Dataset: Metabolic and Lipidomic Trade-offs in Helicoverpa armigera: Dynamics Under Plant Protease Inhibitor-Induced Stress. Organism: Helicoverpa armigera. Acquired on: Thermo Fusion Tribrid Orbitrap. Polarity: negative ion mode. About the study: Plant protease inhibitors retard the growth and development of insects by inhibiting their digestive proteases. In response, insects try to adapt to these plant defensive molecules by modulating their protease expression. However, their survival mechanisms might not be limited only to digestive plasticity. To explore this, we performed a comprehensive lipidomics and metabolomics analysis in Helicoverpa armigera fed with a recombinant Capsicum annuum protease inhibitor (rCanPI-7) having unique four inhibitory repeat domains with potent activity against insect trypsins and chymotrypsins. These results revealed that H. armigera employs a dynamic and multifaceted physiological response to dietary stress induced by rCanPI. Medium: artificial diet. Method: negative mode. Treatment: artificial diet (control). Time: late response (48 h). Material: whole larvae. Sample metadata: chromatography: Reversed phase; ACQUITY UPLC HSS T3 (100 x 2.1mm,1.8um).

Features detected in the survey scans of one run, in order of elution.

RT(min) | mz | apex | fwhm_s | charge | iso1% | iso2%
9.42 | 568.8401 | 3.4e4 | 68 | - | - | -
9.42 | 308.9160 | 3.4e4 | 111 | - | - | -
9.42 | 589.9013 | 3.4e4 | 102 | - | - | -
9.42 | 811.5042 | 3.1e4 | 21 | 1 | 59 | -
9.42 | 570.8368 | 2.1e4 | 70 | - | - | -
9.42 | 912.5583 | 2.0e4 | 16 | 1 | 58 | -
9.42 | 765.5137 | 1.9e4 | 38 | 1 | 46 | -
9.42 | 523.0891 | 1.4e4 | 100 | - | - | -
9.42 | 647.4772 | 1.4e4 | 13 | - | - | -
9.42 | 980.5458 | 1.4e4 | 21 | - | - | -
9.42 | 993.4934 | 1.3e4 | 21 | 1 | 47 | -
9.42 | 411.3842 | 1.3e4 | 14 | - | - | -
9.42 | 298.8871 | 1.3e4 | 63 | - | - | -
9.42 | 708.8270 | 1.2e4 | 61 | - | - | -
9.42 | 1061.4813 | 1.1e4 | 16 | - | - | -
9.42 | 1048.5328 | 1.0e4 | 11 | - | - | -
9.42 | 886.5432 | 1.0e4 | 11 | - | - | -
9.45 | 701.4996 | 8.5e4 | 13 | 1 | 55 | 9
9.45 | 844.5709 | 8.4e4 | 20 | 1 | 51 | -
9.45 | 563.4319 | 3.9e4 | 20 | 1 | 38 | -
9.45 | 705.5194 | 3.9e4 | 14 | 1 | 46 | -
9.45 | 473.3635 | 3.8e4 | 13 | 1 | 27 | -
9.45 | 714.5161 | 3.3e4 | 23 | 1 | 49 | -
9.45 | 549.2198 | 3.3e4 | 13 | 1 | 30 | -
9.45 | 681.4220 | 2.9e4 | 13 | 1 | 32 | -
9.45 | 783.4723 | 2.9e4 | 9 | - | - | -
9.45 | 401.9253 | 2.7e4 | 77 | - | - | -
9.45 | 677.4995 | 1.7e4 | 16 | 1 | 45 | -
9.45 | 659.5181 | 1.2e4 | 11 | - | - | -
9.45 | 667.4713 | 1.1e4 | 11 | - | - | -
9.48 | 853.4939 | 7.1e4 | 14 | 1 | 43 | -
9.48 | 921.4817 | 4.3e4 | 16 | - | - | -
9.48 | 643.4558 | 3.6e4 | 34 | - | - | -
9.48 | 669.5464 | 2.4e4 | 13 | 1 | 50 | -
9.48 | 779.4314 | 2.3e4 | 27 | 1 | 49 | -
9.48 | 1125.4426 | 1.7e4 | 14 | 1 | 48 | -
9.48 | 1193.4307 | 1.4e4 | 13 | - | - | -
9.48 | 727.5156 | 1.4e4 | 11 | - | - | -
9.48 | 659.5006 | 1.3e4 | 20 | - | - | -
9.48 | 775.4775 | 1.3e4 | 11 | - | - | -
9.48 | 734.5235 | 1.1e4 | 9 | - | - | -
9.48 | 551.4597 | 1.0e4 | 16 | - | - | -
9.51 | 685.4816 | 6.2e4 | 14 | 1 | 69 | 24
9.51 | 735.5295 | 4.9e4 | 14 | 1 | 45 | -
9.51 | 707.5583 | 4.3e4 | 40 | 1 | 44 | -
9.51 | 684.4609 | 3.2e4 | 14 | 1 | 46 | -
9.51 | 712.5008 | 3.0e4 | 13 | 1 | 42 | -
9.51 | 989.4681 | 3.0e4 | 13 | 1 | 57 | -
9.51 | 1057.4559 | 2.5e4 | 14 | 1 | 47 | -
9.51 | 711.4432 | 2.2e4 | 27 | - | - | -
9.51 | 777.4170 | 1.4e4 | 18 | - | - | -
9.51 | 561.4161 | 1.4e4 | 11 | - | - | -
9.51 | 843.4651 | 1.4e4 | 13 | - | - | -
9.51 | 707.4907 | 1.3e4 | 11 | - | - | -
9.51 | 911.4524 | 1.3e4 | 9 | - | - | -
9.51 | 979.4399 | 1.1e4 | 13 | - | - | -
9.51 | 756.4825 | 1.1e4 | 23 | - | - | -
9.51 | 690.4974 | 1.0e4 | 18 | - | - | -
9.54 | 589.4474 | 8.5e4 | 29 | 1 | 38 | -
9.54 | 809.4881 | 3.9e4 | 14 | 1 | 46 | -
9.54 | 806.4981 | 1.7e4 | 20 | - | - | -
9.54 | 810.5282 | 1.3e4 | 21 | - | - | -
9.54 | 649.5172 | 1.1e4 | 18 | - | - | -
9.54 | 561.4522 | 9.5e3 | 27 | - | - | -
9.57 | 552.4631 | 7.4e4 | 13 | 1 | 37 | -
9.57 | 542.4345 | 2.7e4 | 13 | - | - | -
9.57 | 617.4401 | 2.0e4 | 31 | - | - | -
9.57 | 569.4540 | 1.2e4 | 7 | - | - | -
9.57 | 854.8305 | 9.6e3 | 64 | - | - | -
9.60 | 782.4977 | 8.3e4 | 24 | 1 | 49 | 24
9.60 | 762.5656 | 5.6e4 | 13 | 1 | 52 | -
9.60 | 747.5295 | 4.9e4 | 16 | 1 | 35 | -
9.60 | 837.4902 | 4.7e4 | 16 | 1 | 47 | -
9.60 | 1135.7083 | 3.4e4 | 11 | 1 | 85 | -
9.60 | 905.4779 | 3.1e4 | 14 | 1 | 61 | -
9.60 | 581.4789 | 2.8e4 | 46 | 1 | 42 | -
9.60 | 537.4525 | 2.4e4 | 31 | 1 | 34 | -
9.60 | 811.4742 | 2.2e4 | 16 | 1 | 50 | -
9.60 | 973.4649 | 2.0e4 | 14 | 1 | 59 | -
9.60 | 364.8775 | 1.8e4 | 102 | - | - | -
9.60 | 666.4409 | 1.8e4 | 9 | - | - | -
9.60 | 879.4617 | 1.6e4 | 16 | - | - | -
9.60 | 655.4221 | 1.4e4 | 14 | - | - | -
9.60 | 947.4493 | 1.2e4 | 13 | - | - | -
9.60 | 838.5236 | 1.2e4 | 14 | - | - | -
9.60 | 781.5466 | 1.1e4 | 9 | - | - | -
9.60 | 840.5005 | 1.1e4 | 16 | - | - | -
9.60 | 1109.4399 | 1.0e4 | 16 | - | - | -
9.63 | 772.5132 | 6.2e4 | 24 | 1 | 48 | -
9.63 | 557.4574 | 3.2e4 | 27 | 1 | 50 | -
9.63 | 1133.6932 | 2.2e4 | 11 | 1 | 68 | -
9.63 | 644.4595 | 1.8e4 | 33 | - | - | -
9.63 | 299.0986 | 1.5e4 | 109 | - | - | -
9.63 | 1041.4527 | 1.4e4 | 16 | - | - | -
9.63 | 559.2843 | 1.3e4 | 16 | - | - | -
9.63 | 381.3372 | 1.2e4 | 24 | - | - | -
9.66 | 423.3091 | 4.0e4 | 18 | 1 | 23 | -
9.66 | 740.5236 | 3.3e4 | 21 | 1 | 49 | -
9.66 | 826.5607 | 3.1e4 | 70 | - | - | -
9.66 | 455.1018 | 2.8e4 | 149 | - | - | -
9.66 | 729.5044 | 2.0e4 | 14 | - | - | -
9.66 | 491.2964 | 1.7e4 | 16 | - | - | -
9.66 | 405.2029 | 1.5e4 | 22 | - | - | -
9.66 | 766.5027 | 1.3e4 | 16 | - | - | -
9.66 | 797.4913 | 1.1e4 | 14 | - | - | -
9.66 | 522.4245 | 1.0e4 | 31 | - | - | -
9.66 | 695.2593 | 1.0e4 | 9 | - | - | -
9.69 | 755.5196 | 4.1e4 | 13 | - | - | -
9.69 | 663.4822 | 3.8e4 | 40 | 1 | 38 | -
9.69 | 780.5183 | 3.4e4 | 15 | - | - | -
9.69 | 828.4804 | 2.7e4 | 13 | 1 | 52 | -
9.69 | 469.9128 | 2.7e4 | 75 | - | - | -
9.69 | 564.4622 | 2.4e4 | 11 | - | - | -
9.69 | 823.5072 | 2.2e4 | 13 | 1 | 68 | -
9.69 | 731.4698 | 2.0e4 | 27 | 1 | 45 | -
9.69 | 587.4319 | 1.9e4 | 16 | - | - | -
9.69 | 891.4945 | 1.8e4 | 11 | 1 | 66 | -
9.69 | 896.4679 | 1.8e4 | 13 | - | - | -
9.69 | 609.3832 | 1.6e4 | 15 | - | - | -
9.69 | 964.4557 | 1.6e4 | 9 | - | - | -
9.69 | 799.4574 | 1.3e4 | 36 | - | - | -
9.69 | 850.4852 | 1.1e4 | 18 | - | - | -
9.69 | 865.4790 | 1.1e4 | 9 | - | - | -
9.69 | 959.4818 | 1.1e4 | 7 | - | - | -
9.69 | 867.4438 | 9.9e3 | 25 | - | - | -
9.72 | 547.4368 | 3.3e4 | 47 | - | - | -
9.72 | 651.3549 | 2.6e4 | 13 | 1 | 30 | -
9.72 | 551.3745 | 1.9e4 | 13 | - | - | -
9.72 | 519.4054 | 1.6e4 | 20 | - | - | -
9.72 | 731.4874 | 1.4e4 | 20 | - | - | -
9.72 | 743.5341 | 1.3e4 | 24 | - | - | -
9.72 | 744.5250 | 1.1e4 | 13 | - | - | -
9.72 | 568.4315 | 1.0e4 | 9 | - | - | -
9.75 | 807.5038 | 5.6e4 | 16 | 1 | 52 | 12
9.75 | 934.5038 | 2.9e4 | 15 | 1 | 56 | -
9.75 | 625.4241 | 2.9e4 | 13 | 1 | 39 | 34
9.75 | 566.4346 | 2.1e4 | 11 | - | - | -
9.75 | 1002.4909 | 1.6e4 | 11 | 1 | 65 | -
9.75 | 1070.4782 | 1.4e4 | 13 | 1 | 43 | -
9.75 | 690.4414 | 1.0e4 | 7 | - | - | -
9.78 | 866.5165 | 4.7e4 | 15 | 1 | 55 | -
9.78 | 760.5132 | 1.8e4 | 31 | - | - | -
9.78 | 614.5005 | 1.4e4 | 11 | - | - | -
9.78 | 781.5224 | 1.4e4 | 16 | - | - | -
9.78 | 816.5402 | 1.2e4 | 9 | - | - | -
9.81 | 1008.4418 | 9.2e4 | 9 | 1 | 55 | -
9.81 | 1076.4289 | 5.9e4 | 9 | 1 | 53 | -
9.81 | 767.4569 | 5.3e4 | 9 | 1 | 38 | -
9.81 | 794.4510 | 4.9e4 | 11 | - | - | -
9.81 | 1144.4164 | 4.7e4 | 9 | 1 | 49 | -
9.81 | 862.4382 | 4.1e4 | 9 | 1 | 50 | 35
9.81 | 835.4442 | 3.5e4 | 9 | 1 | 38 | -
9.81 | 930.4258 | 3.5e4 | 9 | - | - | -
9.81 | 903.4316 | 3.0e4 | 7 | - | - | -
9.81 | 998.4132 | 2.9e4 | 9 | 1 | 43 | -
9.81 | 1066.4001 | 2.6e4 | 7 | - | - | -
9.81 | 916.5323 | 2.4e4 | 13 | 1 | 50 | -
9.81 | 971.4195 | 1.8e4 | 9 | - | - | -
9.81 | 1134.3879 | 1.6e4 | 9 | - | - | -
9.81 | 673.5271 | 1.6e4 | 13 | - | - | -
9.81 | 1039.4066 | 1.4e4 | 9 | - | - | -
9.81 | 311.2954 | 1.3e4 | 15 | - | - | -
9.81 | 825.4158 | 1.2e4 | 7 | - | - | -
9.81 | 548.4404 | 1.2e4 | 51 | - | - | -
9.81 | 345.1040 | 1.1e4 | 106 | - | - | -
9.81 | 411.2206 | 1.1e4 | 11 | - | - | -
9.81 | 622.5140 | 9.3e3 | 29 | - | - | -
9.84 | 526.4474 | 6.3e4 | 15 | 1 | 37 | -
9.84 | 516.4188 | 2.0e4 | 15 | - | - | -
9.84 | 845.5180 | 1.6e4 | 15 | - | - | -
9.84 | 736.4535 | 1.3e4 | 11 | - | - | -
9.84 | 257.0517 | 1.1e4 | 76 | - | - | -
9.87 | 1173.4545 | 1.4e4 | 13 | - | - | -
9.87 | 627.1317 | 9.6e3 | 17 | - | - | -
9.90 | 1164.4809 | 5.4e4 | 17 | - | - | -
9.90 | 969.4930 | 5.0e4 | 20 | 1 | 49 | 17
9.90 | 725.5577 | 3.3e4 | 27 | 1 | 43 | -
9.90 | 1018.4775 | 3.0e4 | 13 | 1 | 52 | -
9.90 | 1037.4805 | 2.9e4 | 18 | 1 | 43 | -
9.90 | 563.4681 | 2.7e4 | 36 | 1 | 27 | -
9.90 | 597.5110 | 1.8e4 | 22 | 1 | 41 | -
9.90 | 1105.4673 | 1.8e4 | 18 | - | - | -
9.90 | 1086.4651 | 1.7e4 | 15 | 1 | 60 | -
9.90 | 1154.4519 | 1.4e4 | 13 | - | - | -
9.93 | 1096.4936 | 7.6e4 | 17 | 1 | 54 | 20
9.93 | 568.4575 | 7.0e4 | 15 | 1 | 39 | -
9.93 | 814.5162 | 5.4e4 | 17 | 1 | 57 | 31
9.93 | 637.5160 | 4.3e4 | 15 | 1 | 40 | -
9.93 | 664.5353 | 4.2e4 | 25 | - | - | -
9.93 | 882.5028 | 4.1e4 | 15 | 1 | 56 | -
9.93 | 716.5325 | 3.5e4 | 13 | 1 | 41 | -
9.93 | 1059.4710 | 3.5e4 | 15 | 1 | 46 | -
9.93 | 950.4905 | 3.3e4 | 15 | 1 | 67 | 33
9.93 | 709.5052 | 3.2e4 | 15 | - | - | -
9.93 | 523.4366 | 2.2e4 | 31 | - | - | -
9.93 | 845.4800 | 1.9e4 | 16 | 1 | 49 | 43
9.93 | 641.4400 | 1.8e4 | 20 | 1 | 46 | -
9.93 | 981.4549 | 1.4e4 | 11 | - | - | -
9.96 | 991.4835 | 4.6e4 | 16 | 1 | 52 | -
9.96 | 643.4828 | 3.3e4 | 15 | 1 | 40 | -
9.96 | 653.4997 | 2.6e4 | 22 | 1 | 41 | -
9.96 | 777.4928 | 2.5e4 | 16 | 1 | 51 | -
9.96 | 553.4658 | 2.2e4 | 9 | - | - | -
9.96 | 1127.4585 | 2.0e4 | 15 | 1 | 53 | -
9.96 | 824.5906 | 1.6e4 | 15 | - | - | -
9.96 | 722.4971 | 1.6e4 | 16 | - | - | -
9.96 | 732.5192 | 1.4e4 | 18 | - | - | -
9.96 | 925.5037 | 1.3e4 | 9 | - | - | -
9.99 | 777.4687 | 5.0e4 | 18 | 1 | 39 | -
9.99 | 1165.4844 | 2.8e4 | 17 | - | - | -
9.99 | 660.4609 | 2.6e4 | 16 | - | - | -
9.99 | 683.4658 | 2.5e4 | 26 | 1 | 43 | -
9.99 | 913.4672 | 1.5e4 | 15 | 1 | 52 | -
9.99 | 719.5720 | 1.1e4 | 7 | - | - | -
9.99 | 543.4378 | 1.0e4 | 35 | - | - | -
9.99 | 1049.4432 | 9.3e3 | 13 | - | - | -
10.02 | 845.4557 | 2.2e4 | 16 | 1 | 53 | -
10.02 | 597.4993 | 2.0e4 | 54 | - | - | -
10.02 | 566.4786 | 1.7e4 | 14 | - | - | -
10.02 | 1195.4454 | 1.5e4 | 15 | 1 | 48 | -
10.02 | 626.5364 | 1.3e4 | 22 | - | - | -
10.02 | 809.4675 | 1.3e4 | 14 | - | - | -
10.02 | 913.4437 | 1.2e4 | 18 | - | - | -
10.02 | 783.5623 | 1.2e4 | 16 | - | - | -
10.02 | 661.4925 | 1.0e4 | 15 | - | - | -
10.06 | 724.4919 | 6.2e4 | 16 | 1 | 39 | -
10.06 | 698.4765 | 5.9e4 | 16 | 1 | 34 | -
10.06 | 820.5713 | 4.8e4 | 14 | 1 | 57 | -
10.06 | 1189.7555 | 3.5e4 | 13 | 1 | 79 | -
10.06 | 689.4778 | 1.9e4 | 13 | - | - | -
10.09 | 749.5446 | 3.6e4 | 16 | 1 | 40 | -
10.09 | 679.5152 | 2.9e4 | 16 | 1 | 38 | -
10.09 | 695.4658 | 2.4e4 | 22 | 1 | 59 | -
10.09 | 621.5099 | 2.3e4 | 52 | - | - | -
10.09 | 741.4800 | 2.2e4 | 18 | 1 | 41 | -
10.09 | 951.5208 | 2.0e4 | 18 | - | - | -
10.09 | 755.4310 | 1.6e4 | 20 | 1 | 45 | -
10.09 | 1019.5089 | 1.3e4 | 16 | - | - | -
10.09 | 669.4860 | 1.2e4 | 16 | - | - | -
10.09 | 792.4794 | 1.2e4 | 16 | - | - | -
10.09 | 669.4504 | 9.3e3 | 20 | - | - | -
10.12 | 619.4562 | 7.0e4 | 31 | 1 | 38 | -
10.12 | 949.4646 | 4.4e4 | 14 | 1 | 45 | -
10.12 | 754.4641 | 3.2e4 | 16 | 1 | 44 | -
10.12 | 1017.4519 | 2.8e4 | 16 | 1 | 44 | -
10.12 | 1085.4394 | 1.8e4 | 13 | - | - | -
10.12 | 803.4617 | 1.7e4 | 11 | - | - | -
10.12 | 535.4366 | 1.3e4 | 27 | - | - | -
10.12 | 609.4274 | 9.4e3 | 25 | - | - | -
10.14 | 821.5419 | 8.5e4 | 13 | 1 | 46 | -
10.14 | 663.5320 | 8.3e4 | 29 | - | - | -
10.14 | 881.4773 | 7.6e4 | 16 | 1 | 36 | -
10.14 | 633.4983 | 5.4e4 | 16 | 1 | 34 | -
10.14 | 846.5867 | 4.0e4 | 32 | 1 | 60 | -
10.14 | 1191.7698 | 3.9e4 | 11 | 1 | 68 | 24
10.14 | 528.4632 | 3.9e4 | 13 | 1 | 31 | -
10.14 | 597.3829 | 2.9e4 | 14 | 1 | 34 | -
10.14 | 1033.4945 | 2.8e4 | 14 | 1 | 64 | -
10.14 | 341.1087 | 2.8e4 | 86 | - | - | -
10.14 | 822.4515 | 1.8e4 | 14 | 1 | 48 | -
10.14 | 900.5603 | 1.5e4 | 16 | 1 | 56 | -
10.14 | 889.5294 | 1.5e4 | 13 | - | - | -
10.14 | 819.5039 | 1.5e4 | 16 | 1 | 61 | -
10.14 | 890.4384 | 1.4e4 | 13 | - | - | -
10.14 | 1169.4693 | 1.3e4 | 13 | - | - | -
10.14 | 757.5364 | 1.2e4 | 7 | - | - | -
10.14 | 1153.4261 | 1.1e4 | 13 | - | - | -
10.14 | 821.5201 | 1.1e4 | 34 | - | - | -
10.14 | 871.4488 | 1.1e4 | 13 | - | - | -
10.14 | 811.5135 | 1.0e4 | 11 | - | - | -
10.14 | 716.5317 | 1.0e4 | 9 | - | - | -
10.14 | 955.4781 | 1.0e4 | 7 | - | - | -
10.18 | 689.5478 | 9.0e4 | 16 | 1 | 45 | 10
10.18 | 927.5207 | 8.2e4 | 14 | 1 | 47 | 18
10.18 | 897.5197 | 8.0e4 | 14 | 1 | 42 | 12
10.18 | 758.4982 | 7.3e4 | 23 | 1 | 59 | -
10.18 | 880.5320 | 5.5e4 | 14 | 1 | 44 | -
10.18 | 965.5071 | 4.2e4 | 14 | 1 | 48 | -
10.18 | 995.5086 | 4.1e4 | 13 | 1 | 45 | -
10.18 | 849.4339 | 3.4e4 | 14 | 1 | 41 | -
10.18 | 839.5056 | 2.8e4 | 13 | - | - | -
10.18 | 948.5195 | 2.7e4 | 14 | 1 | 59 | -
10.18 | 1063.4963 | 2.5e4 | 14 | 1 | 50 | -
10.18 | 742.5032 | 2.2e4 | 14 | 1 | 51 | -
10.18 | 917.4211 | 2.1e4 | 14 | - | - | -
10.18 | 751.5156 | 2.0e4 | 14 | 1 | 49 | -
10.18 | 1131.4840 | 2.0e4 | 13 | 1 | 49 | -
10.18 | 635.4419 | 1.9e4 | 16 | 1 | 53 | -
10.18 | 689.5124 | 1.7e4 | 14 | 1 | 36 | -
10.18 | 816.4988 | 1.7e4 | 14 | 1 | 44 | -
10.18 | 1016.5067 | 1.6e4 | 13 | 1 | 62 | -
10.18 | 1101.4816 | 1.6e4 | 14 | 1 | 68 | -
10.18 | 568.4497 | 1.4e4 | 14 | - | - | -
10.18 | 437.3247 | 1.4e4 | 16 | - | - | -
10.18 | 703.4300 | 1.4e4 | 16 | - | - | -
10.18 | 985.4084 | 1.3e4 | 13 | - | - | -
10.18 | 887.4908 | 1.2e4 | 14 | - | - | -
10.18 | 1084.4940 | 1.1e4 | 9 | - | - | -
10.18 | 826.4865 | 1.0e4 | 14 | - | - | -
10.18 | 771.4178 | 9.7e3 | 13 | - | - | -
10.20 | 781.4464 | 5.7e4 | 14 | 1 | 44 | -
10.20 | 699.5424 | 4.3e4 | 14 | 1 | 53 | -
10.20 | 826.5284 | 3.4e4 | 14 | 1 | 42 | -
10.20 | 561.4522 | 1.7e4 | 24 | - | - | -
10.20 | 598.5041 | 1.5e4 | 11 | - | - | -
10.20 | 922.5042 | 1.3e4 | 11 | - | - | -
10.20 | 907.4933 | 1.3e4 | 9 | - | - | -
10.20 | 388.1176 | 1.2e4 | 95 | - | - | -
10.23 | 756.5185 | 5.7e4 | 14 | 1 | 35 | -
10.23 | 768.5187 | 2.4e4 | 16 | 1 | 46 | -
10.23 | 854.5169 | 2.3e4 | 16 | - | - | -
10.23 | 870.5495 | 1.6e4 | 11 | - | - | -
10.23 | 787.5619 | 1.5e4 | 21 | - | - | -
10.23 | 671.4669 | 1.2e4 | 22 | - | - | -
10.23 | 894.5138 | 1.1e4 | 13 | - | - | -
10.23 | 399.3478 | 1.0e4 | 62 | - | - | -
10.23 | 341.1455 | 9.7e3 | 104 | - | - | -
10.26 | 910.5039 | 8.7e4 | 9 | 1 | 44 | -
10.26 | 645.4525 | 6.1e4 | 9 | 1 | 34 | -
10.26 | 978.4912 | 4.9e4 | 9 | 1 | 52 | -
10.26 | 525.4526 | 3.5e4 | 14 | - | - | -
10.26 | 687.4434 | 3.2e4 | 18 | 1 | 34 | -
10.26 | 1046.4781 | 2.9e4 | 9 | 1 | 50 | -
10.26 | 852.5011 | 2.7e4 | 13 | 1 | 47 | -
10.26 | 635.4233 | 2.7e4 | 9 | - | - | -
10.26 | 580.5036 | 2.3e4 | 14 | - | - | -
10.26 | 840.5392 | 1.5e4 | 18 | - | - | -
10.26 | 832.4875 | 1.4e4 | 13 | - | - | -
10.26 | 968.4614 | 1.2e4 | 7 | - | - | -
10.26 | 823.4182 | 1.1e4 | 16 | - | - | -
10.29 | 847.5343 | 8.3e4 | 11 | 1 | 58 | -
10.29 | 782.5340 | 7.0e4 | 14 | 1 | 39 | -
10.29 | 554.4788 | 6.1e4 | 9 | 1 | 30 | -
10.29 | 1114.4654 | 1.7e4 | 7 | - | - | -
10.29 | 1052.4291 | 1.5e4 | 14 | - | - | -
10.29 | 597.4744 | 1.2e4 | 17 | - | - | -
10.29 | 655.5157 | 9.4e3 | 12 | - | - | -
10.32 | 936.5200 | 8.2e4 | 10 | 1 | 51 | -
10.32 | 725.4857 | 7.9e4 | 10 | 1 | 43 | -
10.32 | 542.4348 | 6.1e4 | 9 | 1 | 31 | -
10.32 | 582.4740 | 5.0e4 | 15 | 1 | 43 | -
10.32 | 540.4634 | 3.8e4 | 12 | 1 | 32 | -
10.32 | 793.4727 | 3.7e4 | 9 | - | - | -
10.32 | 1004.5068 | 3.2e4 | 8 | - | - | -
10.32 | 1078.4450 | 2.9e4 | 10 | - | - | -
10.32 | 984.4417 | 2.8e4 | 16 | 1 | 45 | -
10.32 | 623.4902 | 2.5e4 | 14 | - | - | -
10.32 | 569.4534 | 2.0e4 | 18 | - | - | -
10.32 | 733.5048 | 1.8e4 | 10 | - | - | -
10.32 | 577.4568 | 1.6e4 | 18 | - | - | -
10.32 | 666.4408 | 1.6e4 | 9 | - | - | -
10.32 | 614.5008 | 1.3e4 | 12 | - | - | -
10.32 | 877.2157 | 1.1e4 | 9 | 1 | 82 | -
10.35 | 613.4606 | 7.3e4 | 21 | 1 | 39 | 30
10.35 | 1010.4580 | 6.6e4 | 10 | 1 | 50 | -
10.35 | 916.4547 | 4.5e4 | 16 | 1 | 45 | -
10.35 | 864.4550 | 4.4e4 | 10 | - | - | -
10.35 | 830.4957 | 2.8e4 | 8 | 1 | 59 | -
10.35 | 395.3531 | 2.6e4 | 15 | - | - | -
10.35 | 770.4519 | 2.1e4 | 14 | - | - | -
10.35 | 640.4798 | 1.9e4 | 12 | - | - | -
10.35 | 473.4214 | 1.7e4 | 15 | - | - | -
10.35 | 587.4448 | 1.6e4 | 26 | - | - | -
10.35 | 823.4871 | 1.4e4 | 8 | - | - | -
10.38 | 681.5324 | 2.0e4 | 20 | 1 | 39 | -
10.41 | 796.4674 | 7.8e4 | 8 | 1 | 50 | 35
10.41 | 809.5197 | 4.0e4 | 15 | - | - | -
10.41 | 790.5165 | 2.8e4 | 25 | 1 | 49 | 20
10.41 | 822.4699 | 2.8e4 | 8 | - | - | -
10.41 | 870.5387 | 2.5e4 | 15 | - | - | -
10.41 | 801.5062 | 2.3e4 | 12 | 1 | 58 | -
10.41 | 585.4299 | 1.2e4 | 10 | - | - | -
10.43 | 742.5455 | 4.8e4 | 14 | 1 | 48 | 18
10.43 | 580.4933 | 4.1e4 | 14 | 1 | 36 | -
10.43 | 687.5096 | 3.9e4 | 16 | 1 | 34 | -
10.43 | 611.4450 | 1.8e4 | 15 | 1 | 56 | -
10.43 | 481.3324 | 1.1e4 | 12 | - | - | -
10.43 | 918.5507 | 9.7e3 | 15 | - | - | -
10.46 | 738.4507 | 1.9e4 | 18 | - | - | -
10.52 | 565.4846 | 3.2e4 | 31 | 1 | 33 | -
10.52 | 826.4682 | 1.4e4 | 14 | - | - | -
10.54 | 595.4588 | 9.1e4 | 18 | 1 | 45 | 6
10.54 | 826.6236 | 4.9e4 | 19 | - | - | -
10.54 | 771.5676 | 2.5e4 | 28 | - | - | -
10.54 | 206.6438 | 2.1e4 | 19 | - | - | -
10.54 | 206.8900 | 2.0e4 | 21 | - | - | -
10.54 | 767.5346 | 1.8e4 | 12 | - | - | -
10.54 | 831.5475 | 1.7e4 | 26 | 1 | 47 | -
10.54 | 759.5182 | 1.6e4 | 8 | - | - | -
10.54 | 206.8930 | 1.0e4 | 17 | - | - | -
10.57 | 206.6409 | 4.8e4 | 21 | 2 | 13 | -
10.57 | 206.7668 | 2.8e4 | 14 | - | - | -
10.57 | 762.5301 | 2.5e4 | 31 | 1 | 45 | -
10.57 | 760.5603 | 1.9e4 | 19 | 1 | 37 | -
10.57 | 800.5023 | 1.3e4 | 20 | - | - | -
10.57 | 940.5389 | 1.0e4 | 21 | 1 | 88 | -
10.57 | 870.5886 | 1.0e4 | 21 | - | - | -
10.60 | 826.5078 | 9.1e4 | 17 | 1 | 47 | 12
10.60 | 643.4570 | 3.0e4 | 24 | - | - | -
10.60 | 910.5226 | 2.7e4 | 23 | - | - | -
